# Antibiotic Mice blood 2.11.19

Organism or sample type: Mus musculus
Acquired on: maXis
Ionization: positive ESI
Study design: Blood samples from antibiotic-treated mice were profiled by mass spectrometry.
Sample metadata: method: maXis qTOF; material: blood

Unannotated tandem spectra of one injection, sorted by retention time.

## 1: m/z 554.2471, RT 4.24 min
<peaks>
Ion at 554.2460, int. 100
Ion at 536.2320, int. 51
Ion at 126.0204, int. 22
Ion at 337.2551, int. 15
Ion at 184.0727, int. 15
Ion at 537.2431, int. 15
Ion at 462.2674, int. 14
Ion at 519.2191, int. 13
Ion at 518.2236, int. 13
Ion at 319.2511, int. 12
Ion at 373.2710, int. 10
Ion at 159.1191, int. 9
Ion at 173.1294, int. 9
Ion at 500.2099, int. 9
Ion at 189.1264, int. 8
Ion at 538.2129, int. 7
Ion at 480.2902, int. 7
Ion at 104.1011, int. 6
Ion at 161.1269, int. 6
Ion at 185.1352, int. 6
Ion at 347.0395, int. 6
Ion at 108.0107, int. 6
Ion at 181.1024, int. 6
Ion at 538.2689, int. 6
Ion at 137.0440, int. 6
Ion at 213.1622, int. 6
Ion at 536.1704, int. 6
Ion at 227.0775, int. 6
</peaks>

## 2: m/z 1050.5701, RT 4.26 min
<peaks>
Ion at 480.2776, int. 100
Ion at 481.2832, int. 34
Ion at 1031.6001, int. 31
Ion at 1032.5919, int. 28
Ion at 498.2889, int. 22
Ion at 516.3015, int. 21
Ion at 538.2833, int. 20
Ion at 462.2691, int. 17
Ion at 533.3334, int. 16
Ion at 1033.5992, int. 12
Ion at 498.2413, int. 8
Ion at 499.2978, int. 8
Ion at 500.2879, int. 8
Ion at 539.2892, int. 7
Ion at 532.2869, int. 7
Ion at 1034.6029, int. 6
Ion at 517.2939, int. 6
Ion at 482.2714, int. 6
Ion at 534.3301, int. 6
Ion at 514.2693, int. 5
Ion at 481.2406, int. 5
Ion at 483.2838, int. 4
</peaks>

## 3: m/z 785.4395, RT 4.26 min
<peaks>
Ion at 480.2776, int. 100
Ion at 481.2808, int. 44
Ion at 498.2870, int. 24
Ion at 516.2987, int. 23
Ion at 462.2684, int. 22
Ion at 538.2834, int. 20
Ion at 499.2924, int. 13
Ion at 482.2746, int. 10
Ion at 126.0224, int. 7
Ion at 463.2721, int. 6
Ion at 539.2826, int. 6
Ion at 518.3077, int. 6
Ion at 517.3068, int. 5
Ion at 480.2034, int. 4
</peaks>

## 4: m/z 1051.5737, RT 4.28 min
<peaks>
Ion at 480.2800, int. 100
Ion at 1031.5948, int. 51
Ion at 498.2873, int. 48
Ion at 532.2964, int. 44
Ion at 1032.6086, int. 37
Ion at 516.3001, int. 36
Ion at 538.2776, int. 35
Ion at 533.3279, int. 34
Ion at 481.2842, int. 34
Ion at 533.2947, int. 26
Ion at 462.2621, int. 21
Ion at 534.3257, int. 19
Ion at 1033.6278, int. 14
Ion at 482.2775, int. 13
Ion at 499.2914, int. 13
Ion at 517.3049, int. 11
Ion at 1034.6051, int. 10
Ion at 539.2874, int. 10
Ion at 1032.5403, int. 8
Ion at 549.3234, int. 8
Ion at 516.2075, int. 7
Ion at 1051.5789, int. 6
Ion at 478.2541, int. 6
Ion at 500.2923, int. 6
Ion at 518.3232, int. 6
Ion at 514.2954, int. 6
Ion at 1032.4308, int. 6
Ion at 496.2734, int. 5
</peaks>

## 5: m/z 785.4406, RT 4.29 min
<peaks>
Ion at 480.2786, int. 100
Ion at 498.2892, int. 36
Ion at 481.2828, int. 31
Ion at 538.2817, int. 21
Ion at 516.2987, int. 19
Ion at 482.2815, int. 13
Ion at 462.2685, int. 11
Ion at 499.2946, int. 9
Ion at 517.3084, int. 7
Ion at 463.2709, int. 7
Ion at 539.2869, int. 6
Ion at 533.3176, int. 5
Ion at 534.3343, int. 5
Ion at 496.2742, int. 5
Ion at 518.2809, int. 4
</peaks>

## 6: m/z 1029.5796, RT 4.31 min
<peaks>
Ion at 480.2800, int. 100
Ion at 498.2903, int. 26
Ion at 481.2840, int. 25
Ion at 462.2686, int. 21
Ion at 516.3008, int. 9
Ion at 496.2761, int. 9
Ion at 514.2874, int. 7
Ion at 499.2974, int. 6
Ion at 463.2751, int. 5
Ion at 482.2828, int. 5
</peaks>

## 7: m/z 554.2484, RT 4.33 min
<peaks>
Ion at 554.2502, int. 100
Ion at 552.2325, int. 82
Ion at 536.2369, int. 56
Ion at 337.2540, int. 17
Ion at 537.2422, int. 13
Ion at 534.2225, int. 12
Ion at 148.0041, int. 12
Ion at 126.0252, int. 11
Ion at 501.2447, int. 10
Ion at 126.0044, int. 9
Ion at 500.2355, int. 9
Ion at 518.2401, int. 9
Ion at 184.0827, int. 8
Ion at 462.3017, int. 8
Ion at 480.2545, int. 8
Ion at 215.1486, int. 7
Ion at 518.2808, int. 7
Ion at 313.1767, int. 7
Ion at 141.8459, int. 6
Ion at 500.2037, int. 6
Ion at 538.2327, int. 6
Ion at 294.1091, int. 6
Ion at 516.2065, int. 6
Ion at 185.1362, int. 6
Ion at 123.0795, int. 6
Ion at 145.0763, int. 6
Ion at 186.1462, int. 6
Ion at 217.1746, int. 6
</peaks>

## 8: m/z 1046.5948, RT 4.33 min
<peaks>
Ion at 532.2975, int. 100
Ion at 514.2867, int. 90
Ion at 515.2924, int. 31
Ion at 533.3075, int. 30
Ion at 496.2735, int. 26
Ion at 478.2637, int. 25
Ion at 480.2777, int. 20
Ion at 1029.5830, int. 19
Ion at 531.3044, int. 18
Ion at 497.2796, int. 15
Ion at 1031.5808, int. 15
Ion at 1046.6046, int. 14
Ion at 1030.5953, int. 12
Ion at 534.2922, int. 11
Ion at 498.2769, int. 11
Ion at 516.2997, int. 10
Ion at 1032.6010, int. 10
Ion at 1027.5626, int. 8
Ion at 481.2917, int. 7
Ion at 536.2658, int. 7
Ion at 532.2288, int. 6
Ion at 479.2489, int. 5
Ion at 1012.5770, int. 5
Ion at 479.2791, int. 5
Ion at 517.2783, int. 4
</peaks>

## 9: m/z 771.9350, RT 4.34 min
<peaks>
Ion at 496.2739, int. 100
Ion at 480.2788, int. 72
Ion at 514.2844, int. 54
Ion at 478.2629, int. 36
Ion at 498.2846, int. 30
Ion at 497.2809, int. 27
Ion at 481.2815, int. 22
Ion at 516.2965, int. 16
Ion at 462.2715, int. 16
Ion at 515.2825, int. 11
Ion at 126.0211, int. 10
Ion at 460.2490, int. 10
Ion at 479.2667, int. 8
Ion at 335.2368, int. 7
Ion at 463.2829, int. 5
</peaks>

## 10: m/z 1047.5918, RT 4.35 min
<peaks>
Ion at 514.2860, int. 100
Ion at 532.2960, int. 98
Ion at 496.2740, int. 73
Ion at 531.3115, int. 36
Ion at 515.2883, int. 30
Ion at 497.2755, int. 28
Ion at 533.2985, int. 28
Ion at 536.2625, int. 22
Ion at 478.2610, int. 21
Ion at 1027.5610, int. 20
Ion at 1029.5945, int. 18
Ion at 480.2800, int. 17
Ion at 498.2860, int. 14
Ion at 1045.5707, int. 13
Ion at 1031.5970, int. 12
Ion at 1030.5754, int. 9
Ion at 479.2707, int. 9
Ion at 534.3054, int. 8
Ion at 1028.5405, int. 8
Ion at 481.2818, int. 8
Ion at 537.2669, int. 8
Ion at 514.2304, int. 7
Ion at 516.2930, int. 7
Ion at 520.2720, int. 6
Ion at 517.3111, int. 5
Ion at 535.2854, int. 5
Ion at 1032.5996, int. 5
Ion at 515.2180, int. 4
</peaks>

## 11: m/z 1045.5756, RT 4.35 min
<peaks>
Ion at 496.2745, int. 100
Ion at 514.2864, int. 63
Ion at 478.2630, int. 54
Ion at 497.2771, int. 32
Ion at 532.2982, int. 28
Ion at 480.2781, int. 24
Ion at 498.2888, int. 18
Ion at 531.3122, int. 17
Ion at 515.2890, int. 15
Ion at 479.2685, int. 11
Ion at 533.3102, int. 10
Ion at 496.2185, int. 9
Ion at 536.2699, int. 8
Ion at 481.2870, int. 7
Ion at 516.2852, int. 7
Ion at 482.2819, int. 6
Ion at 462.2594, int. 6
Ion at 253.1946, int. 5
</peaks>

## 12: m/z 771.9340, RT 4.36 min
<peaks>
Ion at 496.2751, int. 100
Ion at 480.2787, int. 34
Ion at 497.2780, int. 29
Ion at 478.2637, int. 22
Ion at 514.2845, int. 20
Ion at 498.2881, int. 17
Ion at 481.2867, int. 14
Ion at 462.2699, int. 11
Ion at 479.2631, int. 5
Ion at 515.2899, int. 5
Ion at 516.2983, int. 5
</peaks>

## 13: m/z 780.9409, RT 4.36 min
<peaks>
Ion at 496.2734, int. 100
Ion at 480.2751, int. 55
Ion at 478.2682, int. 47
Ion at 514.2807, int. 46
Ion at 497.2783, int. 29
Ion at 536.2689, int. 29
Ion at 531.3129, int. 26
Ion at 481.2855, int. 19
Ion at 479.2675, int. 18
Ion at 498.2801, int. 16
Ion at 532.3054, int. 15
Ion at 515.2915, int. 14
Ion at 462.2649, int. 11
Ion at 533.3149, int. 11
Ion at 371.3843, int. 11
Ion at 499.2982, int. 9
Ion at 255.2086, int. 8
Ion at 538.2716, int. 7
Ion at 482.2900, int. 7
Ion at 537.2817, int. 7
Ion at 499.2681, int. 6
Ion at 514.2388, int. 6
Ion at 496.1874, int. 5
Ion at 514.7540, int. 5
Ion at 335.2365, int. 5
Ion at 241.0827, int. 5
Ion at 516.2927, int. 5
Ion at 353.2492, int. 5
</peaks>

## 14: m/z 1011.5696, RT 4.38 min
<peaks>
Ion at 498.2896, int. 100
Ion at 499.2927, int. 39
Ion at 496.2788, int. 31
Ion at 480.2775, int. 29
Ion at 462.2816, int. 18
Ion at 500.2896, int. 11
Ion at 556.3447, int. 9
Ion at 337.2464, int. 9
Ion at 160.1079, int. 8
Ion at 463.2693, int. 8
Ion at 126.0244, int. 8
Ion at 481.2776, int. 8
Ion at 514.2788, int. 7
Ion at 400.2230, int. 7
Ion at 194.0450, int. 7
Ion at 86.0993, int. 7
Ion at 401.2245, int. 7
Ion at 482.2916, int. 7
Ion at 243.1909, int. 7
Ion at 319.2053, int. 6
Ion at 284.0624, int. 6
Ion at 328.1404, int. 6
Ion at 427.1877, int. 6
Ion at 159.0868, int. 6
Ion at 304.1455, int. 6
Ion at 374.1756, int. 5
Ion at 481.3136, int. 5
Ion at 756.6442, int. 5
</peaks>

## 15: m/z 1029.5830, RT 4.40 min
<peaks>
Ion at 496.2750, int. 100
Ion at 480.2795, int. 68
Ion at 498.2890, int. 32
Ion at 497.2802, int. 29
Ion at 462.2713, int. 22
Ion at 514.2890, int. 15
Ion at 481.2868, int. 15
Ion at 478.2693, int. 14
Ion at 499.2970, int. 10
Ion at 460.2549, int. 9
Ion at 463.2677, int. 7
Ion at 515.2930, int. 7
Ion at 479.2708, int. 7
Ion at 482.2836, int. 6
Ion at 516.3055, int. 5
Ion at 126.0239, int. 4
</peaks>

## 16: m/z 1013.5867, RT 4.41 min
<peaks>
Ion at 496.2752, int. 100
Ion at 497.2792, int. 47
Ion at 480.2802, int. 30
Ion at 498.2863, int. 26
Ion at 478.2662, int. 16
Ion at 479.2667, int. 10
Ion at 481.2846, int. 10
Ion at 126.0209, int. 9
Ion at 460.2494, int. 8
Ion at 462.2706, int. 7
Ion at 353.2492, int. 6
Ion at 499.2849, int. 5
</peaks>

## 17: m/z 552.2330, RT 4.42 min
<peaks>
Ion at 552.2339, int. 100
Ion at 184.0727, int. 14
Ion at 534.2309, int. 13
Ion at 536.2381, int. 12
Ion at 148.0013, int. 8
Ion at 231.0948, int. 5
Ion at 537.2496, int. 5
Ion at 185.0844, int. 5
Ion at 535.2221, int. 4
Ion at 126.0252, int. 4
Ion at 524.2218, int. 4
Ion at 519.2280, int. 4
Ion at 543.1882, int. 4
Ion at 460.2603, int. 4
Ion at 516.2064, int. 4
Ion at 191.1425, int. 3
Ion at 139.0578, int. 3
Ion at 478.2622, int. 3
Ion at 183.1182, int. 3
Ion at 169.1042, int. 3
Ion at 211.1105, int. 3
Ion at 518.2372, int. 3
Ion at 253.1396, int. 3
Ion at 538.2405, int. 3
Ion at 478.2045, int. 3
Ion at 526.2972, int. 3
Ion at 544.2504, int. 3
Ion at 543.2423, int. 3
</peaks>

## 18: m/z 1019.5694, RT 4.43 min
<peaks>
Ion at 496.2755, int. 100
Ion at 497.2817, int. 36
Ion at 498.2883, int. 18
Ion at 884.5505, int. 10
Ion at 1011.5857, int. 9
Ion at 621.2776, int. 7
Ion at 885.5505, int. 7
Ion at 480.2800, int. 6
Ion at 478.2621, int. 6
Ion at 992.5527, int. 5
Ion at 520.2861, int. 4
Ion at 460.2675, int. 4
</peaks>

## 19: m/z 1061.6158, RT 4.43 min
<peaks>
Ion at 496.2769, int. 100
Ion at 497.2791, int. 44
Ion at 498.2875, int. 24
Ion at 514.2792, int. 17
Ion at 496.2272, int. 10
Ion at 515.2947, int. 9
Ion at 520.2667, int. 8
Ion at 480.2906, int. 8
Ion at 478.2786, int. 8
Ion at 991.5654, int. 6
Ion at 353.2472, int. 6
Ion at 462.2643, int. 5
Ion at 536.2720, int. 5
Ion at 518.2549, int. 5
Ion at 531.3247, int. 5
Ion at 499.2859, int. 5
Ion at 992.5715, int. 4
Ion at 596.3063, int. 4
Ion at 482.2778, int. 4
Ion at 533.3344, int. 4
Ion at 126.0259, int. 4
</peaks>

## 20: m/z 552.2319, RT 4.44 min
<peaks>
Ion at 552.2341, int. 100
Ion at 536.2334, int. 54
Ion at 184.0706, int. 15
Ion at 535.2184, int. 10
Ion at 537.2447, int. 9
Ion at 129.1029, int. 7
Ion at 126.0280, int. 7
Ion at 345.1303, int. 6
Ion at 534.1229, int. 6
Ion at 544.7587, int. 6
Ion at 534.2074, int. 6
Ion at 353.0435, int. 5
Ion at 536.1867, int. 5
Ion at 104.1051, int. 5
Ion at 185.0956, int. 5
Ion at 260.2117, int. 5
Ion at 319.2359, int. 5
Ion at 387.1590, int. 5
Ion at 397.1479, int. 4
Ion at 171.1134, int. 4
Ion at 211.1617, int. 4
Ion at 239.1248, int. 4
Ion at 177.1242, int. 4
Ion at 188.0964, int. 4
Ion at 222.1503, int. 4
Ion at 392.2543, int. 4
Ion at 408.2556, int. 4
Ion at 428.2551, int. 4
</peaks>

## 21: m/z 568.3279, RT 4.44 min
<peaks>
Ion at 184.0740, int. 100
Ion at 104.1050, int. 19
Ion at 124.9983, int. 12
Ion at 258.1094, int. 8
Ion at 185.0760, int. 8
Ion at 568.3222, int. 6
Ion at 552.2414, int. 6
Ion at 104.0858, int. 4
Ion at 166.0589, int. 4
</peaks>

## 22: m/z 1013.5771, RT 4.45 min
<peaks>
Ion at 498.2902, int. 100
Ion at 496.2715, int. 78
Ion at 480.2784, int. 56
Ion at 499.2911, int. 37
Ion at 497.2771, int. 24
Ion at 462.2695, int. 22
Ion at 481.2797, int. 17
Ion at 463.2736, int. 12
Ion at 126.0237, int. 10
Ion at 478.2502, int. 9
Ion at 464.2777, int. 7
Ion at 337.2517, int. 7
Ion at 479.2819, int. 6
Ion at 338.2522, int. 6
Ion at 500.2833, int. 6
Ion at 482.2683, int. 6
Ion at 460.2462, int. 6
Ion at 208.0671, int. 6
Ion at 355.2680, int. 6
Ion at 386.1956, int. 5
Ion at 498.1833, int. 5
Ion at 496.2245, int. 5
Ion at 479.2523, int. 4
</peaks>

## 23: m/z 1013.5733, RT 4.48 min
<peaks>
Ion at 478.2632, int. 100
Ion at 462.2672, int. 82
Ion at 480.2812, int. 74
Ion at 514.2842, int. 73
Ion at 498.2855, int. 50
Ion at 460.2515, int. 50
Ion at 496.2729, int. 45
Ion at 464.2820, int. 39
Ion at 497.2719, int. 36
Ion at 516.2983, int. 31
Ion at 499.2925, int. 27
Ion at 479.2679, int. 24
Ion at 463.2797, int. 21
Ion at 515.2854, int. 20
Ion at 461.2560, int. 15
Ion at 481.2731, int. 14
Ion at 482.2821, int. 12
Ion at 465.2798, int. 11
Ion at 434.3235, int. 10
Ion at 517.3016, int. 9
Ion at 335.2441, int. 9
Ion at 1013.5739, int. 7
Ion at 466.2832, int. 7
Ion at 500.3051, int. 7
Ion at 337.2528, int. 6
Ion at 518.3030, int. 6
Ion at 538.2933, int. 5
Ion at 498.2365, int. 5
</peaks>

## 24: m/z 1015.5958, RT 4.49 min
<peaks>
Ion at 462.2673, int. 100
Ion at 480.2774, int. 80
Ion at 498.2888, int. 76
Ion at 516.3002, int. 37
Ion at 463.2719, int. 27
Ion at 481.2812, int. 25
Ion at 499.2925, int. 21
Ion at 464.2804, int. 21
Ion at 517.3040, int. 11
Ion at 482.2893, int. 9
Ion at 337.2526, int. 8
Ion at 465.2824, int. 6
Ion at 478.2660, int. 5
Ion at 500.2906, int. 5
Ion at 1015.6038, int. 5
Ion at 514.2833, int. 5
Ion at 496.2735, int. 4
</peaks>

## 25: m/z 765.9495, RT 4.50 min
<peaks>
Ion at 462.2672, int. 100
Ion at 480.2782, int. 74
Ion at 498.2881, int. 58
Ion at 516.2998, int. 33
Ion at 463.2717, int. 29
Ion at 481.2814, int. 24
Ion at 464.2774, int. 19
Ion at 499.2916, int. 17
Ion at 337.2538, int. 11
Ion at 482.2840, int. 8
Ion at 517.3044, int. 8
Ion at 500.2887, int. 7
Ion at 338.2563, int. 4
Ion at 465.2821, int. 4
</peaks>

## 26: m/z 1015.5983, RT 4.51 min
<peaks>
Ion at 462.2691, int. 100
Ion at 480.2803, int. 65
Ion at 498.2905, int. 62
Ion at 516.3020, int. 31
Ion at 463.2738, int. 28
Ion at 481.2842, int. 21
Ion at 499.2952, int. 18
Ion at 464.2778, int. 11
Ion at 337.2513, int. 11
Ion at 517.3030, int. 7
Ion at 482.2848, int. 6
Ion at 500.2899, int. 6
</peaks>

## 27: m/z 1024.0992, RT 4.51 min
<peaks>
Ion at 516.3006, int. 100
Ion at 498.2909, int. 83
Ion at 1015.5938, int. 38
Ion at 480.2802, int. 36
Ion at 462.2664, int. 28
Ion at 517.3034, int. 26
Ion at 499.2926, int. 25
Ion at 1016.5991, int. 24
Ion at 1017.5998, int. 15
Ion at 481.2800, int. 11
Ion at 518.3054, int. 11
Ion at 463.2699, int. 7
Ion at 500.2917, int. 7
Ion at 1018.6202, int. 5
Ion at 516.2427, int. 5
Ion at 1013.6044, int. 4
Ion at 519.2992, int. 4
Ion at 464.2774, int. 4
</peaks>

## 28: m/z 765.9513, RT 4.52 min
<peaks>
Ion at 462.2678, int. 100
Ion at 480.2788, int. 83
Ion at 498.2885, int. 69
Ion at 516.2980, int. 35
Ion at 463.2701, int. 35
Ion at 481.2803, int. 23
Ion at 499.2903, int. 15
Ion at 464.2798, int. 13
Ion at 337.2560, int. 11
Ion at 517.3000, int. 9
Ion at 482.2878, int. 8
Ion at 500.2911, int. 7
Ion at 465.2717, int. 5
Ion at 338.2577, int. 5
Ion at 518.2947, int. 4
</peaks>

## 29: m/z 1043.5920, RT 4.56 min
<peaks>
Ion at 1031.5923, int. 100
Ion at 1032.6005, int. 81
Ion at 516.2993, int. 58
Ion at 1033.5933, int. 41
Ion at 533.3264, int. 32
Ion at 498.2942, int. 31
Ion at 480.2790, int. 21
Ion at 534.3251, int. 19
Ion at 462.2669, int. 17
Ion at 517.3049, int. 15
Ion at 1034.6117, int. 13
Ion at 538.2721, int. 10
Ion at 499.2869, int. 8
Ion at 518.3000, int. 7
Ion at 463.2750, int. 6
Ion at 481.2801, int. 6
Ion at 1031.4866, int. 6
Ion at 1035.5846, int. 5
Ion at 535.3239, int. 5
Ion at 482.2954, int. 4
Ion at 500.2950, int. 4
</peaks>

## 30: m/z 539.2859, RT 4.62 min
<peaks>
Ion at 148.0048, int. 100
Ion at 395.2558, int. 31
Ion at 484.2519, int. 30
Ion at 502.2560, int. 22
Ion at 413.2698, int. 17
Ion at 338.2554, int. 15
Ion at 462.2701, int. 12
Ion at 227.1370, int. 10
Ion at 504.2694, int. 10
Ion at 485.2598, int. 9
Ion at 503.2653, int. 9
Ion at 464.2684, int. 8
Ion at 337.2609, int. 8
Ion at 502.2087, int. 8
Ion at 500.2134, int. 7
Ion at 414.2824, int. 7
Ion at 227.1699, int. 7
Ion at 377.2395, int. 7
Ion at 149.0078, int. 7
Ion at 463.2665, int. 6
Ion at 199.1511, int. 6
Ion at 210.1367, int. 6
Ion at 537.2397, int. 6
Ion at 200.1636, int. 6
Ion at 319.2349, int. 6
Ion at 150.0023, int. 6
Ion at 536.2255, int. 6
Ion at 197.1507, int. 5
</peaks>
